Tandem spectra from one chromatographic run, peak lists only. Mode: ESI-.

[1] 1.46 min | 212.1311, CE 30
ABUNDANT (>30%)	148.1115 146.0959 140.9998 92.0489
LESS ABUNDANT (10-30%)	156.0109 136.0420
LOW ABUNDANCE (<10%)	134.0264

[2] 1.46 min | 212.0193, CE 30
ABUNDANT (>30%)	148.1114 146.0957 140.9998 92.0488
LESS ABUNDANT (10-30%)	156.0108 136.0419
LOW ABUNDANCE (<10%)	134.0265

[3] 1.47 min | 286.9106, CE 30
ABUNDANT (>30%)	232.9233
LOW ABUNDANCE (<10%)	214.9133 201.1811

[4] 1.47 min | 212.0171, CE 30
ABUNDANT (>30%)	148.1114 146.0958
LESS ABUNDANT (10-30%)	156.0107 140.9997 136.0420 92.0489
LOW ABUNDANCE (<10%)	134.0264

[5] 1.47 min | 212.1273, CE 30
ABUNDANT (>30%)	148.1113 146.0957 140.9997 92.0489
LESS ABUNDANT (10-30%)	156.0110 136.0420
LOW ABUNDANCE (<10%)	134.0264

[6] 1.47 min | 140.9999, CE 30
ABUNDANT (>30%)	136.2446 112.6468 111.6711 94.7945 82.1955

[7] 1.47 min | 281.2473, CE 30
ABUNDANT (>30%)	281.2473
LOW ABUNDANCE (<10%)	198.1992 190.8065 95.1067

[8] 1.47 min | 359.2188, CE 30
ABUNDANT (>30%)	277.2161
LESS ABUNDANT (10-30%)	359.2194 194.9391
LOW ABUNDANCE (<10%)	294.8982 276.9413 276.8867 203.0275 176.9275

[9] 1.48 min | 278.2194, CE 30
ABUNDANT (>30%)	278.2194
LOW ABUNDANCE (<10%)	234.2292

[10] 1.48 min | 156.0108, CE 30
ABUNDANT (>30%)	156.0107 92.0488
LOW ABUNDANCE (<10%)	79.9795 78.9717

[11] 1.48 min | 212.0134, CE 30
ABUNDANT (>30%)	148.1114 146.0957 140.9997 92.0490
LESS ABUNDANT (10-30%)	156.0108 136.0419
LOW ABUNDANCE (<10%)	134.0263

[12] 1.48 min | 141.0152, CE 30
ABUNDANT (>30%)	141.0191 109.4533 80.2909

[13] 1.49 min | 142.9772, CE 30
ABUNDANT (>30%)	142.9767 140.2730 105.5220 91.2073 80.2054 76.3541 73.5430

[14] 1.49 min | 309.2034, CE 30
ABUNDANT (>30%)	227.2003
LESS ABUNDANT (10-30%)	309.2045

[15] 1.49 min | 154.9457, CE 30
ABUNDANT (>30%)	154.9457
LOW ABUNDANCE (<10%)	72.9914

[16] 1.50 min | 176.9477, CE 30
ABUNDANT (>30%)	156.9414
LESS ABUNDANT (10-30%)	176.9472
LOW ABUNDANCE (<10%)	158.9372 94.9790

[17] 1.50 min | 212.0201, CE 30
ABUNDANT (>30%)	148.1114 146.0958 140.9998 92.0489
LESS ABUNDANT (10-30%)	156.0107 136.0421
LOW ABUNDANCE (<10%)	134.0262

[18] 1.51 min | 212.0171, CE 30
ABUNDANT (>30%)	148.1114 146.0957 140.9998 92.0489
LESS ABUNDANT (10-30%)	156.0105 136.0422

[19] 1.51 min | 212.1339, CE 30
ABUNDANT (>30%)	148.1115 146.0959 140.9998 92.0489
LESS ABUNDANT (10-30%)	156.0107 136.0420
LOW ABUNDANCE (<10%)	134.0265

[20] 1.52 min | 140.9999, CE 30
ABUNDANT (>30%)	89.5014

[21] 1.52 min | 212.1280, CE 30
ABUNDANT (>30%)	148.1114 146.0957 140.9998
LESS ABUNDANT (10-30%)	156.0108 136.0420 92.0490
LOW ABUNDANCE (<10%)	134.0264 93.0329

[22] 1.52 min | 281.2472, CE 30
ABUNDANT (>30%)	281.2473
LOW ABUNDANCE (<10%)	198.9511 187.3217 184.4143 182.5676 122.2526 99.1871 76.4723 74.0095

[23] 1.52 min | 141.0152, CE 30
ABUNDANT (>30%)	141.0182 136.5035 88.0140

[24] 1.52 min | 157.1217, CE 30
ABUNDANT (>30%)	157.1216
LESS ABUNDANT (10-30%)	113.9246
LOW ABUNDANCE (<10%)	98.9374 96.9746 93.0521

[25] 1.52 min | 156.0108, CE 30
ABUNDANT (>30%)	156.0108 92.0489
LOW ABUNDANCE (<10%)	132.1114 92.9232 79.9795 78.9717

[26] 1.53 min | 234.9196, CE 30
ABUNDANT (>30%)	234.9194 216.9091
LESS ABUNDANT (10-30%)	214.9127
LOW ABUNDANCE (<10%)	174.9532

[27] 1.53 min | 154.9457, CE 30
ABUNDANT (>30%)	154.9457
LOW ABUNDANCE (<10%)	72.9915

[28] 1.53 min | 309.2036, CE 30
ABUNDANT (>30%)	227.2003
LESS ABUNDANT (10-30%)	309.2032

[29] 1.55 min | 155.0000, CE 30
ABUNDANT (>30%)	154.9457
LOW ABUNDANCE (<10%)	154.9156

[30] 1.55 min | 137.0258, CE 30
ABUNDANT (>30%)	94.9788
LESS ABUNDANT (10-30%)	77.3462
LOW ABUNDANCE (<10%)	113.8489 95.2180

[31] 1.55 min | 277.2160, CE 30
ABUNDANT (>30%)	277.2160
LOW ABUNDANCE (<10%)	259.2073 201.1895 194.9384 176.9275 128.0025 123.1241 98.9622 96.9975

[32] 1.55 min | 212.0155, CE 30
ABUNDANT (>30%)	148.1114 146.0958 140.9997
LESS ABUNDANT (10-30%)	156.0107 136.0421 92.0488

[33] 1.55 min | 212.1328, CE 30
ABUNDANT (>30%)	148.1114 146.0958 140.9998 92.0489
LESS ABUNDANT (10-30%)	156.0107 136.0421
LOW ABUNDANCE (<10%)	212.1366 134.0264

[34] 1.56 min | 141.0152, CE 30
ABUNDANT (>30%)	122.8868 119.1766

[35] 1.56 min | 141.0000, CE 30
ABUNDANT (>30%)	119.5648 82.3940

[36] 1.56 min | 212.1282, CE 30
ABUNDANT (>30%)	148.1114 146.0958 140.9998 92.0489
LESS ABUNDANT (10-30%)	156.0107 136.0420
LOW ABUNDANCE (<10%)	134.0264

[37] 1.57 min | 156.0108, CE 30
ABUNDANT (>30%)	156.0107 92.0489
LOW ABUNDANCE (<10%)	79.9792 78.9716

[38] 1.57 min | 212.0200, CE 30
ABUNDANT (>30%)	148.1114 146.0957 140.9998 92.0488
LESS ABUNDANT (10-30%)	156.0107 136.0421
LOW ABUNDANCE (<10%)	134.0265

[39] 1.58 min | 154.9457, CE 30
ABUNDANT (>30%)	154.9456
LOW ABUNDANCE (<10%)	72.9914

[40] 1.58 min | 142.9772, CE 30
ABUNDANT (>30%)	142.9770 77.9790

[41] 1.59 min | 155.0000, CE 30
ABUNDANT (>30%)	154.9457
LOW ABUNDANCE (<10%)	154.9764 154.9074

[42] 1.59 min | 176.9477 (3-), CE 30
ABUNDANT (>30%)	156.9413
LESS ABUNDANT (10-30%)	176.9474 94.9790
LOW ABUNDANCE (<10%)	158.9364

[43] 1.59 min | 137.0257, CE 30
ABUNDANT (>30%)	94.9789
LESS ABUNDANT (10-30%)	76.9684
LOW ABUNDANCE (<10%)	97.1371 77.7781 74.6814

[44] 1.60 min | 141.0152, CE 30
ABUNDANT (>30%)	129.0668 80.0084

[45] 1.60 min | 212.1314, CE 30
ABUNDANT (>30%)	148.1115 146.0958 140.9999 92.0489
LESS ABUNDANT (10-30%)	156.0109 136.0421
LOW ABUNDANCE (<10%)	134.0262

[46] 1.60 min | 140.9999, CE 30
ABUNDANT (>30%)	123.4954 93.2620 92.1815

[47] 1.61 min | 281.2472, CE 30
ABUNDANT (>30%)	281.2470
LOW ABUNDANCE (<10%)	269.5499 216.5290 200.5319 170.6246 96.5310 75.1349 74.7397

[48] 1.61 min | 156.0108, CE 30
ABUNDANT (>30%)	156.0108 92.0489
LOW ABUNDANCE (<10%)	124.0101 97.0940 79.9795

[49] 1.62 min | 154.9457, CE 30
ABUNDANT (>30%)	154.9457
LOW ABUNDANCE (<10%)	72.9912

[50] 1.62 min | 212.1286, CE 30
ABUNDANT (>30%)	148.1114 146.0958 140.9999 92.0489
LESS ABUNDANT (10-30%)	156.0105 136.0419

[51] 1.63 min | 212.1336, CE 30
ABUNDANT (>30%)	148.1115 146.0958 140.9998 92.0489
LESS ABUNDANT (10-30%)	156.0108 136.0419
LOW ABUNDANCE (<10%)	134.0265

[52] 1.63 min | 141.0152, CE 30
ABUNDANT (>30%)	129.4230 114.8177 106.4423 99.1094 88.0427 81.8237 71.5316

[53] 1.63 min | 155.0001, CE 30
ABUNDANT (>30%)	72.9914

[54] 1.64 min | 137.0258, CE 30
ABUNDANT (>30%)	94.9790
LESS ABUNDANT (10-30%)	76.9681
LOW ABUNDANCE (<10%)	116.6528 97.9826 84.7348

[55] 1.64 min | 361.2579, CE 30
ABUNDANT (>30%)	196.9356 189.2080 121.2154 82.4979 78.5739 74.2491 73.0033

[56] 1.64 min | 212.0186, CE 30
ABUNDANT (>30%)	148.1114 146.0957 141.0000 92.0489
LESS ABUNDANT (10-30%)	156.0108 136.0420
LOW ABUNDANCE (<10%)	134.0267

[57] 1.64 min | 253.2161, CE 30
ABUNDANT (>30%)	253.2160
LOW ABUNDANCE (<10%)	210.9577

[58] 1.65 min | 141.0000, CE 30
ABUNDANT (>30%)	139.2197

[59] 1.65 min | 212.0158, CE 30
ABUNDANT (>30%)	148.1115 146.0958 140.9999 92.0489
LESS ABUNDANT (10-30%)	156.0106 136.0422
LOW ABUNDANCE (<10%)	134.0261

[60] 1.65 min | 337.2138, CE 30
ABUNDANT (>30%)	254.9057
LESS ABUNDANT (10-30%)	172.9563
LOW ABUNDANCE (<10%)	318.8865 299.6752 276.9412 194.9384 176.9276 154.9454

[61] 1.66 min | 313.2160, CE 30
ABUNDANT (>30%)	313.2159
LOW ABUNDANCE (<10%)	78.3019

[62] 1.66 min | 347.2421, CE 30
ABUNDANT (>30%)	227.1999 117.0346
LOW ABUNDANCE (<10%)	282.7217 264.7103 227.1764 80.0681

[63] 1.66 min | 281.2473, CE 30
ABUNDANT (>30%)	281.2473
LOW ABUNDANCE (<10%)	277.4623 203.0253 116.3475 105.6557 104.7657

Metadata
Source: Homo sapiens
Instrument: Thermo Q Exactive Plus Orbitrap
Study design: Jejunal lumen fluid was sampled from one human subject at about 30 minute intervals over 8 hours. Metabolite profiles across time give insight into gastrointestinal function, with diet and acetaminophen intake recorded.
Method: CSH, negative mode
Time: time point 20
Material: jejunum lumen supernatant
Sample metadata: factor: Time point 20
Study: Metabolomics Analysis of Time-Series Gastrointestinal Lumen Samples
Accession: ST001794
